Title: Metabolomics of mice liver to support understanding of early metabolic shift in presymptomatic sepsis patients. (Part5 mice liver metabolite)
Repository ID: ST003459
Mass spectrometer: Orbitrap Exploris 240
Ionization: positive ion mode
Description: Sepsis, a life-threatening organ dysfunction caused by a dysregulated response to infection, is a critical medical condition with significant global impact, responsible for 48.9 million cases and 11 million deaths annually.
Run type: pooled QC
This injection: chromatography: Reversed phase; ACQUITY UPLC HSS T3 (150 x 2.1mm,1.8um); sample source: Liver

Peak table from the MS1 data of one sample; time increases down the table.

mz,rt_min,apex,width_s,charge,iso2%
251.106,3.38,4.3e5,6,1,5
246.145,3.49,2.9e5,5,1,-
304.162,3.50,1.8e5,5,1,-
201.087,3.52,1.6e5,5,1,-
175.108,3.55,4.1e5,5,1,-
72.081,3.55,1.6e5,6,-,-
205.118,3.55,1.4e5,5,1,-
107.070,3.58,1.6e5,6,-,-
80.049,3.60,4.6e5,52,-,-
177.956,3.60,1.6e5,121,-,-
190.071,3.63,2.4e5,5,1,-
130.050,3.63,2.2e5,5,1,-
172.060,3.63,1.4e5,5,1,-
136.062,3.69,3.7e5,6,1,-
278.573,3.71,1.4e5,7,2,-
246.145,3.78,6.2e5,5,1,-
132.101,3.78,2.3e5,4,-,-
208.653,3.79,1.2e5,6,2,-
80.049,3.81,4.7e5,23,-,-
119.959,3.81,1.4e5,10,-,-
116.107,3.83,3.0e5,3,1,-
232.027,3.84,2.5e5,4,-,-
69.070,3.84,1.4e5,4,-,-
116.107,3.85,3.7e5,4,1,-
218.139,3.91,3.7e5,6,1,-
89.964,3.94,8.2e5,85,1,-
135.969,3.94,4.6e5,63,-,-
263.889,3.94,2.7e5,110,-,-
176.972,3.95,2.2e5,140,-,-
374.166,3.95,1.9e5,6,1,-
96.159,3.98,7.0e5,2,-,-
119.959,3.99,1.2e5,11,-,-
73.969,4.00,2.7e5,71,-,-
242.089,4.03,3.9e5,5,1,10
141.158,4.04,1.4e6,5,-,-
95.153,4.04,6.9e5,4,1,-
189.123,4.04,4.5e5,4,1,-
191.103,4.05,2.0e5,5,1,-
140.152,4.06,1.5e5,6,-,-
117.959,4.09,1.3e6,3,-,-
